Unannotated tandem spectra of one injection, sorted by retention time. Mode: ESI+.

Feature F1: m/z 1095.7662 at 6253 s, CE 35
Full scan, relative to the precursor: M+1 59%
1078.6376:100; 1060.6965:15; 1050.6084:5; 1039.1992:9; 1038.5220:35; 1037.5446:11; 1036.4972:8; 998.7444:7; 937.8529:8; 936.7112:11; 826.4564:5; 761.5646:9; 754.7361:26; 754.0101:40; 745.3058:14; 729.5839:10; 727.5863:5; 531.1451:4

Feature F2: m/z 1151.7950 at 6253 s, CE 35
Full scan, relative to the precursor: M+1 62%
1009.2180:53; 709.7618:100

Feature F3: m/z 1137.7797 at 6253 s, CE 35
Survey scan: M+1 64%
1119.7604:74; 1118.8889:21; 1063.3420:66; 906.5320:36; 786.4809:48; 744.8051:48; 723.7234:24; 613.6221:76; 606.5165:68; 556.0004:12; 492.8847:17; 482.9158:35; 481.4865:100

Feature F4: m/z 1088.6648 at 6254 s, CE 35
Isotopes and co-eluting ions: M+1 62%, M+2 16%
1070.6918:5; 1060.7202:18; 1044.6559:4; 1042.5994:4; 1016.8225:15; 1000.7517:3; 990.5627:3; 989.8260:4; 975.6864:34; 945.7882:4; 844.5018:100; 772.5634:14; 723.4771:58; 610.4974:11; 479.2784:8

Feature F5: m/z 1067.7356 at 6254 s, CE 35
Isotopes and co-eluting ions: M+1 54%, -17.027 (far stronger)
1050.7522:28; 1038.0936:24; 937.2065:20; 935.8162:91; 524.6207:100

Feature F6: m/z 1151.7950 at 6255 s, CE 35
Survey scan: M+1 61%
1133.6152:100; 1035.7773:16; 906.6172:43; 892.9518:19; 471.3133:31

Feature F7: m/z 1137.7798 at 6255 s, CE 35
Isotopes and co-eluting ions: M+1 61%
696.3806:100; 522.8650:33; 503.9901:37; 486.8945:63

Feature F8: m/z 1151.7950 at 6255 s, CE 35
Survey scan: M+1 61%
1134.6196:44; 1006.8916:23; 836.5743:100; 810.4952:74; 683.2606:21

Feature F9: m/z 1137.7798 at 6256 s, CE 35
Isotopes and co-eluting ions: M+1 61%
322.9142:100

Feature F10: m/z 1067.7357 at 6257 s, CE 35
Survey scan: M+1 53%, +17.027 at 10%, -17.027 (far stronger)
776.7912:43; 732.5831:100; 718.7128:16; 681.9395:48

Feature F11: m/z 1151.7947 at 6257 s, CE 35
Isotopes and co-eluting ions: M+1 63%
1055.2214:72; 648.1109:100; 638.4860:82; 599.5587:63

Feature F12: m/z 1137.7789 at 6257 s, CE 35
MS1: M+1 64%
1058.9447:100; 1037.8855:22; 504.2557:41; 371.3916:30

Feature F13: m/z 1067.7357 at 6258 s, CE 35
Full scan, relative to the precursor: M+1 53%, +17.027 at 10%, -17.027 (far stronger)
1050.3046:100; 1022.7778:38; 1021.5903:32; 911.5468:29; 842.6490:31; 728.9945:49; 673.3188:19; 518.0282:44; 441.3988:19

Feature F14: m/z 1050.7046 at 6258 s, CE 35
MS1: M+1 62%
1032.5869:56; 1022.7007:4; 937.5918:18; 919.4819:23; 901.5986:5; 891.5222:13; 824.4231:4; 822.5204:10; 806.5005:8; 709.3841:11; 691.4427:7; 685.5118:100; 673.3965:3; 667.4768:10; 610.3439:13; 592.2772:6; 554.2810:7; 536.3926:4; 508.3142:3; 497.2942:5; 479.2310:4; 441.2309:7

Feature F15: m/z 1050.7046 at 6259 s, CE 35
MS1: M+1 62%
1033.6772:20; 1032.6223:48; 1022.6104:5; 938.5957:6; 937.5977:16; 920.5079:6; 919.4916:22; 901.4655:4; 892.5353:5; 891.4600:11; 824.4683:3; 823.5382:5; 822.4523:12; 806.5000:6; 709.4043:11; 691.5724:5; 686.5107:24; 685.4503:100; 673.4017:3; 667.4881:9; 611.3578:5; 610.3798:17; 592.2694:6; 554.3538:8; 536.2457:5; 497.2204:8; 479.2714:4; 441.1967:9

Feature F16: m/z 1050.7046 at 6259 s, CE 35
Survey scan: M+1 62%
1034.7158:12; 1033.6223:88; 1023.6439:8; 938.5618:24; 937.7974:10; 936.7264:6; 920.5585:30; 919.7457:9; 902.4808:7; 892.4625:23; 823.5608:10; 807.5276:7; 710.4283:14; 709.5454:7; 692.4627:6; 687.5212:6; 686.4715:100; 685.4938:63; 668.6086:6; 667.6916:7; 611.3374:18; 610.3793:10; 593.3497:7; 555.4146:9; 554.3143:7; 498.3096:6; 497.2694:6; 441.2738:10

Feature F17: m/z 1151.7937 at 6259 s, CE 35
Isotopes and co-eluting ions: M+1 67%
786.7708:100; 745.2003:71; 725.2881:93; 583.4185:90

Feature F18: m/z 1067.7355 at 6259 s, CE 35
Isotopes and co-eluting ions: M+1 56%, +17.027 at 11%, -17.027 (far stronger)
1031.8354:13; 925.9915:17; 715.7308:100; 645.4838:23

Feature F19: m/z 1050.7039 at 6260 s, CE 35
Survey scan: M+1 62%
1032.6495:60; 1022.6063:5; 1014.5001:3; 937.5974:17; 919.5770:21; 901.6104:5; 891.6249:13; 824.4905:3; 822.5614:11; 806.3339:5; 788.5575:3; 709.4042:11; 691.4039:5; 685.4462:100; 673.3514:3; 667.5067:10; 610.4414:15; 592.3478:6; 554.4290:9; 536.1888:6; 497.2523:6; 479.3288:3; 441.3685:9

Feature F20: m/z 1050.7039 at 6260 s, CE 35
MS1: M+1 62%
1033.6796:9; 1032.6218:49; 1022.6200:4; 938.5420:4; 937.5402:16; 920.5343:4; 919.5890:20; 918.8251:3; 901.4966:4; 892.6398:4; 891.4308:11; 823.6453:3; 822.5459:8; 806.4429:6; 709.4218:10; 691.4637:5; 686.5447:9; 685.4633:100; 667.4263:10; 610.3626:15; 592.3138:5; 554.3306:8; 536.3196:3; 508.1928:4; 497.2620:6; 479.3405:3; 441.2793:10

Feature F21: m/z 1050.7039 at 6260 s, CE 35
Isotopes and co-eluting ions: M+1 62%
1034.7130:15; 1033.5962:84; 1023.5819:9; 1015.6362:7; 938.5315:22; 937.5741:7; 921.5710:7; 920.4279:38; 919.2426:8; 902.3601:9; 892.4795:18; 823.5579:12; 807.3041:9; 710.5398:12; 692.4624:8; 687.4280:12; 686.4352:100; 685.4543:58; 668.4299:7; 611.3533:16; 610.3970:12; 593.3043:6; 555.3881:8; 554.3368:7; 498.3487:8; 497.2375:9; 442.2045:8; 441.2601:7

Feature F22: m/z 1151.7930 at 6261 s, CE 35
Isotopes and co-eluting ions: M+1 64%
800.8264:56; 521.4736:100; 476.3217:70

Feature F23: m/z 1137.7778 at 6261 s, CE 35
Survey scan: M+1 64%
965.9625:100

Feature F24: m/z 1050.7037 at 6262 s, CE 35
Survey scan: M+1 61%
1032.5750:56; 1022.5396:4; 1014.5830:4; 937.5483:20; 935.6498:4; 919.5939:22; 901.4276:4; 891.4613:13; 822.4510:12; 806.3724:7; 709.4629:11; 691.3951:7; 685.4996:100; 667.4870:11; 610.3352:15; 592.3806:6; 554.3911:9; 536.2337:4; 508.2004:3; 497.1675:7; 441.3379:8

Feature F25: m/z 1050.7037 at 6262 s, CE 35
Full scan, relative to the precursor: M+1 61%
1033.7179:12; 1032.6289:53; 1022.5902:4; 1014.5564:4; 937.5988:16; 936.9514:4; 935.5682:3; 920.5363:5; 919.4995:22; 901.4763:4; 891.4886:15; 822.3649:11; 806.3608:6; 709.4073:10; 691.4124:6; 686.4132:14; 685.4713:100; 667.5135:10; 611.4410:3; 610.3032:13; 592.2859:6; 554.3179:8; 536.3292:6; 508.0771:4; 497.1947:6; 479.1777:4; 441.2935:8; 423.0380:3

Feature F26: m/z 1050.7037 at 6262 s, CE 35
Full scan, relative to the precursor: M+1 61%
1034.6764:29; 1033.5999:63; 1023.6068:8; 939.5952:8; 938.6483:19; 937.9055:12; 921.6704:11; 920.5618:31; 919.7722:9; 902.4327:7; 892.5569:20; 823.5675:15; 822.4813:9; 807.4983:7; 710.4468:14; 692.3849:6; 687.5328:21; 686.4213:100; 685.4648:52; 668.4324:10; 667.4858:6; 611.3387:22; 610.2622:9; 593.4247:10; 592.2870:7; 555.3794:10; 554.3500:7; 441.3598:10

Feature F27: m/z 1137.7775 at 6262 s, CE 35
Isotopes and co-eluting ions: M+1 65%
761.6440:100

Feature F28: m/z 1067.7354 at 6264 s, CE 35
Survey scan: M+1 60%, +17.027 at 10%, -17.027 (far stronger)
820.1610:61; 457.2519:100

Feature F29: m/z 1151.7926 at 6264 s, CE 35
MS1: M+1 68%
1135.4924:100; 967.7903:58; 899.8024:41; 802.4785:56; 655.6320:31; 345.9535:27

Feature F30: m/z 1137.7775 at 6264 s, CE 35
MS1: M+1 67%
777.0769:53; 748.9901:56; 443.2912:100

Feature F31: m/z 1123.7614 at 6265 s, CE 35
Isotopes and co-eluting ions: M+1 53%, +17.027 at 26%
456.5024:100

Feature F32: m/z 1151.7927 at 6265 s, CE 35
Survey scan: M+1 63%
1135.7228:61; 1118.1532:88; 1085.8866:29; 639.8381:100; 491.5018:12

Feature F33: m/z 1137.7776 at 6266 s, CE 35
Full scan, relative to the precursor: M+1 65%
762.8356:100

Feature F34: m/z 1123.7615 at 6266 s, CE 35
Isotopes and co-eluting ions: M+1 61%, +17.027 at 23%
956.4537:91; 910.7028:85; 799.1961:39; 540.6532:100; 463.8007:28

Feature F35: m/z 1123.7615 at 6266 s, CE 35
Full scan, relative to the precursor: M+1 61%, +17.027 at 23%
1090.4720:67; 877.2673:100

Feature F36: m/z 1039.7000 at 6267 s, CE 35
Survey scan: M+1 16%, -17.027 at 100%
1021.7153:100; 1011.8049:18; 926.7120:24; 926.0981:13; 908.7137:30; 907.3669:14; 880.6699:21; 879.4867:19; 810.8198:42; 698.6022:15; 697.3738:22; 696.4186:28; 688.5392:57; 687.4808:97; 686.4204:62; 685.3696:19; 678.8521:19; 668.7558:19; 650.8363:17; 599.2372:18; 598.1548:17; 597.1372:23; 556.2944:21; 508.2525:14; 484.3121:13; 483.2182:14; 443.2148:17; 441.4706:14

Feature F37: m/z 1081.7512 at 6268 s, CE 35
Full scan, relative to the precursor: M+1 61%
882.6115:100

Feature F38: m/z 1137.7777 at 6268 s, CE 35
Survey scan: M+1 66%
815.2599:26; 687.7771:100; 413.7084:24

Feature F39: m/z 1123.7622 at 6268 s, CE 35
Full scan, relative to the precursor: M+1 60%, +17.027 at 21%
1105.4062:100; 1051.1436:98; 1036.7052:17; 849.8380:22; 435.1210:57

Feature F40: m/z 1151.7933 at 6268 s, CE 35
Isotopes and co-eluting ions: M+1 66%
1135.7568:37; 793.3865:51; 770.5847:91; 750.6082:100; 526.1881:29

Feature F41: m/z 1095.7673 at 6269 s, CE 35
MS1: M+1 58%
1077.9014:20; 1059.0444:6; 1037.5244:100; 1036.5688:58; 905.7280:8; 884.9476:16; 842.6604:8; 730.7147:6

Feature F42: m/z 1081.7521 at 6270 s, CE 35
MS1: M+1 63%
1063.8490:64; 1062.8997:52; 1044.6943:14; 1023.6948:10; 1022.4150:17; 1006.4492:21; 919.8086:15; 906.7855:18; 862.8517:12; 841.5946:15; 739.3336:37; 721.5214:100; 711.6497:23; 570.9044:54; 392.3054:9; 356.2343:15

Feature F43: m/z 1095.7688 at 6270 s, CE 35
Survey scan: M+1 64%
1077.9749:16; 1052.7351:23; 1038.0322:31; 1037.3594:75; 1036.3823:100; 1019.8455:11; 906.5490:6; 877.3383:9; 850.3184:4; 736.5499:4; 520.8914:4; 497.0566:9; 413.4242:14

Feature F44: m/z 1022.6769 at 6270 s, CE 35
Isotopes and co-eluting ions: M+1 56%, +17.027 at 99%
1005.8037:13; 1004.6704:83; 994.6581:49; 923.6066:25; 909.4939:26; 891.6190:15; 890.7302:9; 863.2628:20; 792.4230:41; 697.3899:11; 695.4471:14; 681.2104:9; 671.4499:100; 665.5059:15; 661.4385:9; 653.3184:17; 596.5007:16; 582.3882:25; 581.6612:30; 564.0300:8; 540.4177:10; 508.3869:11; 494.1945:18; 483.4123:12; 443.4163:19; 441.3683:12; 437.3370:21; 352.3667:10

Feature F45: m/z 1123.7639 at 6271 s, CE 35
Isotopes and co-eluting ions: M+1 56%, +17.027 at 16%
876.8535:40; 666.2622:100; 653.8197:36; 589.8890:78

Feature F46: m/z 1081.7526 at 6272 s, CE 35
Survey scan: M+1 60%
1063.6694:100; 1062.5616:94; 1044.6787:35; 1023.7510:8; 1022.9211:7; 909.8876:9; 834.6837:6; 752.1599:7; 745.6792:15; 738.6896:16; 730.5359:19; 711.4380:6; 671.2296:8; 550.2520:9; 485.2055:6; 466.4118:12; 388.4392:8

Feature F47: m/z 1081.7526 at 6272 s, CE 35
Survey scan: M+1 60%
1064.6809:100; 1046.8293:30; 1024.7332:4; 969.5142:9; 951.1884:23; 933.7587:11; 891.7876:58; 854.4220:16; 837.6759:8; 703.4912:10; 679.2213:10; 642.1671:28; 495.1911:6; 479.2202:15; 459.0008:11

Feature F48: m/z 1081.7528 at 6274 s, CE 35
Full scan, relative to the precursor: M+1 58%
1066.0128:18; 1064.4114:79; 1047.0566:16; 969.3179:18; 951.5138:100; 895.4224:12; 854.5293:28; 852.6102:24; 836.9355:18; 792.6407:20; 787.1435:18; 754.6558:37; 713.4619:5; 703.7079:49; 703.0823:98; 685.1032:25; 673.4620:25; 624.6691:35; 606.3313:14; 593.3066:9; 540.6117:13; 511.1465:12; 439.1414:20; 417.3921:31; 412.8817:8; 346.2379:11; 344.0203:6

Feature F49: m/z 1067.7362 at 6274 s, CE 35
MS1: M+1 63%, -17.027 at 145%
916.7073:29; 913.9767:68; 886.3051:31; 812.6266:62; 780.9944:100; 536.4398:49

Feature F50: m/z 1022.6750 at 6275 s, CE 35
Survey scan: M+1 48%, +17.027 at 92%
1004.5747:59; 994.5813:5; 986.4983:5; 923.7882:11; 923.1874:6; 909.7039:13; 908.9244:5; 907.6510:6; 891.4169:18; 863.5482:13; 794.4630:16; 792.4218:13; 778.0614:4; 695.3823:18; 681.3649:5; 677.6884:4; 671.4926:100; 653.5211:14; 596.2764:9; 582.2025:12; 578.3050:6; 564.2085:7; 554.3256:8; 540.5303:7; 483.2117:7; 441.2911:14; 395.2125:6; 369.9386:5

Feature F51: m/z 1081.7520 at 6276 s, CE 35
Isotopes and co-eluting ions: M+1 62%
1064.5242:95; 1054.9962:4; 1023.6438:14; 969.6868:31; 967.7192:7; 964.1232:6; 951.4106:15; 868.4973:10; 856.2095:5; 820.5037:17; 773.7173:6; 741.6043:3; 737.1390:5; 723.1896:6; 713.4360:7; 711.5515:4; 705.5265:9; 703.8582:8; 703.2436:100; 667.4807:14; 644.1123:7; 642.3147:12; 623.9857:4; 554.0999:8; 472.9691:9; 459.1981:17; 441.4305:7; 313.3040:7

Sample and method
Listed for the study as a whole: food metagenome, blank sample
Acquired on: LTQ-FT (Thermo Fisher Scientific)
This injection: organism: food metagenome; food: Natto
Title: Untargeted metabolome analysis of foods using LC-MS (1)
